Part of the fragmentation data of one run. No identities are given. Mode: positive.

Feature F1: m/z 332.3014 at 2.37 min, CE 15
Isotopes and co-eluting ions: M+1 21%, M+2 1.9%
# MZ	Int. [%]
91.047	19
92.050	2
240.247	53
241.250	9
332.301	100

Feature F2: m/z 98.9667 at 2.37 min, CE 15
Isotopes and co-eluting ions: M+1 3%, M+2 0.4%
# MZ	Int. [%]
77.314	100
95.496	87

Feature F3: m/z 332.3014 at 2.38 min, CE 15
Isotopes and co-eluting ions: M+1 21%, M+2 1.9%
# MZ	Int. [%]
91.047	21
240.247	51
241.251	9
332.301	100

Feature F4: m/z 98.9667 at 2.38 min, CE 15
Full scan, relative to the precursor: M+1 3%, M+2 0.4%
# MZ	Int. [%]
82.141	100

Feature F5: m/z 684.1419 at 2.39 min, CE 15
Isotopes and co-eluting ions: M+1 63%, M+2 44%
# MZ	Int. [%]
73.041	10
147.052	22
207.013	24
221.062	7
221.068	7
222.067	13
266.973	8
266.979	26
281.029	18
282.032	6
283.026	10
324.954	10
340.988	100
341.989	45
342.979	11
342.989	13
343.992	8
355.039	27
356.036	13
392.962	8
400.949	13
401.952	9
402.944	8
429.051	58
431.048	9
508.762	8
512.116	7
684.146	22

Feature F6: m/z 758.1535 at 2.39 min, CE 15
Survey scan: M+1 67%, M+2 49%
# MZ	Int. [%]
73.039	7
147.052	20
149.034	7
207.013	7
221.067	28
266.972	8
281.025	100
282.026	40
283.022	20
324.956	4
326.933	5
326.949	4
327.935	4
340.986	35
340.995	7
341.986	7
341.991	9
342.986	8
355.039	7
356.038	8
357.041	5
414.999	21
416.003	7
429.054	14
431.052	4
503.065	13
504.065	6
758.161	9

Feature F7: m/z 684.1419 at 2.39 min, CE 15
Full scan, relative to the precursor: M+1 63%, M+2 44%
# MZ	Int. [%]
73.042	7
114.885	5
147.053	14
207.014	34
208.016	5
209.012	5
218.785	5
221.066	33
222.064	12
223.042	5
266.975	20
267.977	6
281.027	43
324.956	17
325.955	7
340.987	100
341.989	33
342.985	17
355.037	25
356.038	7
358.996	5
400.946	6
429.052	51
430.041	8
430.051	15
431.043	9
431.056	11
684.140	30

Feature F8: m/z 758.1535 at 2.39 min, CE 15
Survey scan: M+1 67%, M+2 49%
# MZ	Int. [%]
147.053	36
148.054	9
183.158	5
207.013	24
221.065	30
266.977	9
281.025	100
282.025	49
283.024	11
283.030	7
324.958	9
327.934	9
340.980	13
340.987	36
341.993	7
342.985	9
355.035	8
355.043	13
356.034	10
415.004	8
416.001	9
429.048	25
430.048	6
431.049	8
503.056	15
503.066	9
600.447	9
758.146	27

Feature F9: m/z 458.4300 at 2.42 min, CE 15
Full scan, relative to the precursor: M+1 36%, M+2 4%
# MZ	Int. [%]
58.061	3
65.032	3
83.115	2
91.046	3
91.050	4
115.087	4
123.070	2
132.915	3
161.115	2
183.882	2
184.009	3
184.956	3
212.218	26
213.220	7
228.079	2
261.104	3
281.882	2
290.254	2
340.325	3
366.378	54
367.379	19
376.374	3
377.831	2
400.842	2
404.901	2
414.994	2
419.472	2
458.431	100

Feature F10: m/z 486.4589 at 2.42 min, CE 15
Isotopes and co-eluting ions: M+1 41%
# MZ	Int. [%]
91.046	4
198.208	2
212.218	13
240.249	13
244.091	2
257.163	1
277.186	1
283.293	2
296.159	3
319.741	1
321.109	3
384.914	2
393.851	1
394.404	42
395.062	1
395.409	17
396.405	1
398.050	2
401.959	2
406.983	1
435.105	3
471.927	3
484.541	1
486.460	100

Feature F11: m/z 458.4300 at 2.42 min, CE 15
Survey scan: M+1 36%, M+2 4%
# MZ	Int. [%]
91.049	6
121.057	1
124.996	5
127.960	1
198.203	9
200.218	2
212.214	5
212.220	22
213.220	2
213.226	1
308.164	2
355.093	3
366.375	39
367.381	17
367.393	2
383.951	1
453.724	1
458.431	100

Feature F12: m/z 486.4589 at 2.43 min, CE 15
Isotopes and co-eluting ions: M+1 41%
# MZ	Int. [%]
81.006	2
91.046	5
172.067	2
198.205	4
201.213	3
212.219	10
238.768	4
240.243	4
240.251	5
241.247	4
241.252	4
247.022	2
272.335	2
287.113	3
373.256	2
394.406	52
395.408	24
397.415	2
471.411	3
486.460	100

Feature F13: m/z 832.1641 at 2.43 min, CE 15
# MZ	Int. [%]
65.083	6
73.040	10
110.947	6
114.883	7
187.154	7
207.012	6
221.064	40
222.065	15
223.059	13
224.140	6
266.969	9
266.976	25
281.026	59
282.026	30
293.231	6
326.940	6
340.987	23
355.038	100
356.038	26
357.036	16
415.007	8
416.995	6
423.136	7
429.043	5
429.053	7
430.051	8
612.432	5
832.159	18

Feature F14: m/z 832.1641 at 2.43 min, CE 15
# MZ	Int. [%]
73.041	6
147.054	10
207.014	28
221.066	41
222.063	9
266.976	35
267.975	9
281.027	33
282.029	16
283.028	16
326.943	6
340.986	24
341.989	12
355.038	100
356.040	50
357.027	6
357.036	18
372.125	7
400.949	8
414.998	11
415.010	6
415.999	16
429.049	12
430.046	6
503.060	6
505.064	6
577.076	5
832.165	26

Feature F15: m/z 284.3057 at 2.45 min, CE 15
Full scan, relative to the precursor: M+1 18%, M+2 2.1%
# MZ	Int. [%]
57.993	4
67.009	4
71.889	4
83.106	5
83.113	4
84.061	8
102.118	6
113.128	4
116.093	6
137.944	10
145.006	5
150.023	5
150.077	4
176.018	7
184.014	5
187.008	8
198.903	8
204.156	5
221.777	7
230.171	9
233.819	6
240.094	20
250.939	4
250.944	15
252.923	6
262.794	5
280.161	5
284.303	100

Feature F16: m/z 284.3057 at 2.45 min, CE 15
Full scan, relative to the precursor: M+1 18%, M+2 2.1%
# MZ	Int. [%]
85.094	8
122.011	5
134.929	4
140.088	4
171.176	8
178.949	8
186.958	5
192.962	5
198.947	5
201.052	8
204.025	6
239.788	5
250.945	5
252.120	17
284.308	100

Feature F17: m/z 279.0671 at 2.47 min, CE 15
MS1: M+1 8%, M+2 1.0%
# MZ	Int. [%]
50.075	9
52.907	9
60.947	5
70.879	5
70.886	6
73.053	5
79.902	7
89.924	11
99.107	6
106.123	6
128.052	8
145.833	12
147.023	19
155.890	8
157.167	6
171.021	22
171.028	5
183.219	6
199.200	5
201.024	25
201.030	100
205.891	4
208.113	13
239.256	18
240.012	4
240.970	5
260.190	5
279.071	87

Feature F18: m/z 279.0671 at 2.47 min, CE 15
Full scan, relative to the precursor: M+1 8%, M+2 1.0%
# MZ	Int. [%]
103.045	5
107.077	8
122.050	6
129.058	4
133.008	6
134.001	5
155.953	5
158.017	10
160.079	4
171.023	4
173.034	10
183.020	9
186.088	6
190.035	9
193.963	7
201.029	100
202.032	15
202.039	6
213.019	7
215.001	8
221.155	41
221.851	13
241.063	4
244.831	4
248.961	5
254.720	4
267.063	4
279.068	43

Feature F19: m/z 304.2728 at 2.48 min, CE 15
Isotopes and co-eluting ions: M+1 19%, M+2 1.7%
# MZ	Int. [%]
58.060	3
91.047	38
153.093	2
212.218	62
213.222	9
304.273	100

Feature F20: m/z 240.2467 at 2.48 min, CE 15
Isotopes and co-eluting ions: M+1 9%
# MZ	Int. [%]
72.074	4
98.968	12
99.971	7
105.045	11
119.074	12
136.088	4
158.961	13
169.056	4
201.099	5
219.163	5
237.140	3
240.247	100

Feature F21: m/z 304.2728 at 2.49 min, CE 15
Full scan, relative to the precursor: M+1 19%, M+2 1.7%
# MZ	Int. [%]
91.046	38
92.051	4
212.218	77
213.223	9
304.273	100

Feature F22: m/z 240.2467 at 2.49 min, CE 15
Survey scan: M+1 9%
# MZ	Int. [%]
98.965	2
107.077	3
122.087	2
140.957	2
150.092	3
154.098	3
158.968	2
160.896	7
165.122	4
167.072	3
178.068	3
186.097	5
202.031	3
240.246	100

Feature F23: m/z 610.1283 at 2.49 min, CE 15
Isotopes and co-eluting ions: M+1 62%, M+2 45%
# MZ	Int. [%]
73.041	10
94.016	6
108.941	6
147.053	8
149.049	5
221.065	17
266.974	59
267.972	7
267.978	6
281.020	21
281.028	30
282.028	6
283.239	9
326.932	8
327.934	10
355.037	100
355.044	28
356.034	13
357.038	16
376.247	5
384.921	5
400.948	19
414.998	7
432.146	6
476.164	11
523.855	7
598.624	6
610.131	17

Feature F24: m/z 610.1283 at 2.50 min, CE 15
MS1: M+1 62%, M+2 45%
# MZ	Int. [%]
73.041	25
147.055	12
207.016	7
221.064	67
221.071	11
222.065	8
250.941	11
250.949	11
266.973	57
267.971	19
267.978	10
267.983	10
281.027	69
281.038	9
282.023	23
283.022	14
355.038	100
356.036	52
357.028	10
357.040	28
400.940	10
400.951	21
401.951	14
402.946	16
406.750	12
415.000	8
573.423	7
610.127	23

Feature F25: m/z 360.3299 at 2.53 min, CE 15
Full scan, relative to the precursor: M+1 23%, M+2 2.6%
# MZ	Int. [%]
91.046	13
268.276	43
269.280	9
360.330	100

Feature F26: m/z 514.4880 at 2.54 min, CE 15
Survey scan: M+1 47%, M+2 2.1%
# MZ	Int. [%]
91.048	4
150.132	2
226.234	2
228.073	1
240.248	20
241.252	5
422.433	42
423.438	11
424.444	2
444.347	1
512.725	1
514.487	100

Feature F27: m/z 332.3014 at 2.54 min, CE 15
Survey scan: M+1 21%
# MZ	Int. [%]
91.046	20
240.247	47
241.251	9
332.302	100

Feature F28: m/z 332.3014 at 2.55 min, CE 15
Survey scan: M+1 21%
# MZ	Int. [%]
91.047	19
92.050	2
240.247	52
241.250	8
332.301	100

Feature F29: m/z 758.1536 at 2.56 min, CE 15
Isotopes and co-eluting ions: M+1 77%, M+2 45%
# MZ	Int. [%]
73.040	9
147.055	23
207.015	12
221.066	34
222.065	10
266.975	11
281.025	100
282.024	30
283.023	5
326.936	13
340.988	49
341.986	22
342.980	5
355.037	20
414.994	15
415.002	8
416.995	6
429.044	8
429.053	10
430.046	6
430.060	5
503.058	8
503.067	8
504.059	9
505.056	5
556.617	5
758.143	13
758.159	6

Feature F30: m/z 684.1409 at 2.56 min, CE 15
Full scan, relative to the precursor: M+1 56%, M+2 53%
# MZ	Int. [%]
73.040	11
147.052	18
149.030	4
207.016	21
221.063	10
221.067	23
222.068	13
255.208	5
266.973	14
268.970	9
281.026	28
284.981	5
324.953	12
325.955	5
326.170	6
326.951	8
340.986	100
341.986	21
341.992	24
342.987	20
355.037	44
356.039	4
400.949	16
429.051	62
430.050	37
431.044	13
431.057	8
684.136	21

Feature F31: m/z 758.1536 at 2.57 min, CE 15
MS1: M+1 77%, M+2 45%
# MZ	Int. [%]
73.040	12
147.053	16
148.055	4
149.033	5
207.015	10
208.013	5
221.064	27
266.977	15
281.026	100
282.018	4
282.025	8
282.034	7
283.025	7
299.034	7
326.934	7
340.986	27
341.986	10
342.982	7
355.038	13
356.042	11
414.993	5
416.003	15
429.048	15
430.053	5
431.051	5
503.064	15
504.070	8
758.153	27

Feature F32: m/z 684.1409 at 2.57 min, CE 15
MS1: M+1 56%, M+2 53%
# MZ	Int. [%]
73.041	17
147.050	10
147.055	19
149.028	7
207.011	31
207.017	11
208.018	7
209.019	7
221.066	57
222.064	17
266.976	42
267.974	12
268.973	8
281.028	25
282.026	7
324.960	13
340.989	100
341.986	44
342.985	14
342.996	6
355.037	57
356.040	16
400.946	10
429.049	69
430.049	34
431.049	27
433.050	8
684.139	52

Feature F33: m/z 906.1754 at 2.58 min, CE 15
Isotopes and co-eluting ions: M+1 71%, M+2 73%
# MZ	Int. [%]
73.041	15
147.053	28
207.013	31
221.065	65
266.975	18
267.978	11
281.025	61
282.023	11
326.939	12
340.985	71
341.985	13
341.992	18
343.989	9
355.039	100
356.037	21
415.996	9
429.048	36
429.059	15
430.050	42
476.785	9
503.063	9
651.660	8
660.840	12
686.925	16
768.826	9
896.740	10
901.039	12
906.175	39

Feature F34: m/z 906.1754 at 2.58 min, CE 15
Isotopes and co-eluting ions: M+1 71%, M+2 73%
# MZ	Int. [%]
73.040	29
147.053	19
181.084	17
207.012	20
221.061	59
221.068	44
222.064	24
266.977	42
267.976	16
281.027	73
282.023	26
295.080	22
340.980	30
340.988	100
341.987	34
342.914	11
343.981	13
355.037	97
356.036	68
400.947	17
416.005	15
429.053	77
430.046	13
430.056	21
430.066	14
431.044	26
864.811	12
906.176	57

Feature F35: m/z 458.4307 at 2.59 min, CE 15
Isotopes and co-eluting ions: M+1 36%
# MZ	Int. [%]
54.919	3
58.061	2
91.046	4
156.011	2
185.068	3
195.100	2
198.201	3
200.838	2
212.219	21
213.220	2
215.081	2
219.233	2
241.178	2
249.754	2
270.026	2
274.102	6
286.987	2
325.098	2
332.194	3
342.880	3
359.316	3
366.369	20
366.378	29
367.373	3
367.381	11
368.378	2
431.425	6
458.431	100

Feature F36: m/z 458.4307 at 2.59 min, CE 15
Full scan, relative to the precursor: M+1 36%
# MZ	Int. [%]
91.045	3
198.207	4
212.218	33
213.217	2
244.896	2
257.199	2
286.023	2
342.046	1
366.377	47
367.373	5
367.381	19
368.380	3
417.176	2
431.807	2
432.208	1
458.430	100

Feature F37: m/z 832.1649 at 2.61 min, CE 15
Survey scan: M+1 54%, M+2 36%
# MZ	Int. [%]
73.042	5
137.105	6
147.052	15
147.057	9
207.012	22
221.065	49
222.065	10
223.062	6
232.791	5
266.975	29
281.026	65
282.025	22
324.958	8
326.937	12
326.953	6
327.936	7
340.982	23
340.991	9
341.986	9
355.037	100
356.040	35
357.035	13
400.950	9
415.001	14
431.047	12
503.060	9
832.154	6
832.167	18

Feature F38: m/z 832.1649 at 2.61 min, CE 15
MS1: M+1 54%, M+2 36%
# MZ	Int. [%]
112.885	8
147.052	13
207.016	10
221.065	54
222.069	11
266.970	7
266.977	11
268.970	6
281.021	21
281.027	52
282.029	11
283.027	6
326.933	16
327.936	7
340.983	11
341.990	11
342.980	7
354.789	6
355.038	100
356.036	46
357.035	26
401.951	8
402.946	6
414.996	8
429.048	7
590.902	6
832.156	9
832.173	16

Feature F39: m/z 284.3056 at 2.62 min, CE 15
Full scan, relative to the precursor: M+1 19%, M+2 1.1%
# MZ	Int. [%]
54.068	3
60.931	10
62.029	4
79.081	4
81.022	3
95.855	5
99.060	4
107.039	2
107.058	3
115.043	2
119.890	4
128.924	3
134.884	2
142.845	2
150.014	6
156.082	3
159.092	2
164.980	3
203.953	3
215.963	3
226.064	3
228.157	10
229.184	3
251.950	3
258.980	6
261.135	3
272.892	6
284.305	100

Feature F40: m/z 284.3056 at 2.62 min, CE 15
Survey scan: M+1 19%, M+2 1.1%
# MZ	Int. [%]
67.049	2
119.050	2
124.062	1
133.052	3
146.044	2
176.058	1
178.947	2
195.231	3
200.049	3
200.106	7
206.979	2
227.900	4
240.215	2
248.965	5
260.010	2
268.273	2
284.306	100

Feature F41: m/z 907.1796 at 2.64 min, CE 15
# MZ	Int. [%]
74.043	12
101.950	12
147.051	15
147.058	13
164.042	12
207.014	45
221.066	62
222.070	24
247.798	17
266.977	42
267.976	15
272.028	17
281.026	77
282.028	29
340.985	69
341.990	22
342.980	20
355.037	100
356.038	71
400.955	16
414.998	17
429.051	84
430.047	18
431.056	17
658.342	15
820.923	17
889.426	12
907.186	45

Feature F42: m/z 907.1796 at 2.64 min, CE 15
# MZ	Int. [%]
73.040	20
147.051	28
207.013	13
208.014	25
221.065	68
222.061	13
266.979	22
281.024	42
282.026	20
284.025	10
295.077	10
326.940	10
340.987	62
341.981	14
341.994	18
355.038	100
356.037	12
356.046	14
370.146	10
400.948	14
429.050	88
430.049	24
431.046	21
431.062	9
432.049	14
474.958	14
516.655	14
907.179	48

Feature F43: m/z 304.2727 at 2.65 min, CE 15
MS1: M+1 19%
# MZ	Int. [%]
58.059	3
91.047	49
92.049	4
103.043	3
125.051	2
148.063	2
212.220	57
213.219	10
214.222	4
278.747	2
304.272	100

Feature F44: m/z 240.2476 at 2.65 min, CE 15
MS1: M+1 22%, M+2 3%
# MZ	Int. [%]
55.049	7
83.080	7
102.864	21
116.921	10
119.918	8
128.138	6
135.071	5
140.955	7
154.163	7
159.838	7
172.946	5
174.948	7
184.019	14
188.206	8
214.040	7
240.246	100

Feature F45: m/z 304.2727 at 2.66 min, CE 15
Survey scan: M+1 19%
# MZ	Int. [%]
58.060	5
91.046	34
212.218	74
213.222	13
291.105	2
304.272	100

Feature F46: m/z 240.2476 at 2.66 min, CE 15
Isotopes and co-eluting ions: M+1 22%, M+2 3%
# MZ	Int. [%]
81.063	13
111.071	10
140.955	5
158.961	14
176.972	4
180.142	10
182.064	5
184.018	8
194.078	5
213.017	4
215.014	5
224.101	6
240.246	100

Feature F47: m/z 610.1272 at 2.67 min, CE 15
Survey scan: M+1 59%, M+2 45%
# MZ	Int. [%]
147.050	16
147.054	18
149.033	10
198.999	9
206.983	10
221.062	73
221.068	22
222.063	18
265.799	11
266.973	52
266.980	21
267.977	48
281.025	56
282.026	30
283.025	18
294.708	11
316.718	11
318.119	17
326.935	10
351.231	10
355.038	100
356.038	54
356.776	10
357.030	32
400.950	14
401.946	24
416.998	14
610.132	14

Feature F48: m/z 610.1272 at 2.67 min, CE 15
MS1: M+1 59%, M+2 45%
# MZ	Int. [%]
73.041	13
147.051	16
207.012	6
221.059	12
221.065	33
222.064	8
222.069	7
223.064	6
250.778	13
266.976	57
267.975	15
281.026	23
282.026	7
284.989	7
326.934	7
335.082	6
355.039	100
356.030	8
356.039	19
357.029	7
357.037	24
357.044	9
400.948	17
414.995	8
419.776	7
576.944	5
592.786	7
610.123	6

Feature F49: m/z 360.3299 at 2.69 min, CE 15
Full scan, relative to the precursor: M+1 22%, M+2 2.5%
# MZ	Int. [%]
91.047	15
92.051	1
268.277	37
269.279	8
360.329	100

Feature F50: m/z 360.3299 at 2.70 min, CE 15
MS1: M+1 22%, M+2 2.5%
# MZ	Int. [%]
91.046	15
268.276	45
269.279	10
285.136	2
360.330	100

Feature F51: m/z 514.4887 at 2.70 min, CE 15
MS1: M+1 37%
# MZ	Int. [%]
91.045	4
149.913	2
175.979	3
203.928	2
210.070	4
212.216	4
237.224	2
240.247	36
241.251	2
298.069	2
303.677	4
323.776	2
336.091	3
348.381	2
350.140	2
363.814	3
370.946	2
374.273	2
397.214	4
422.434	52
423.431	11
423.441	7
450.084	2
468.400	3
514.487	100

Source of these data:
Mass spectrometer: Waters SYNAPT G2-S
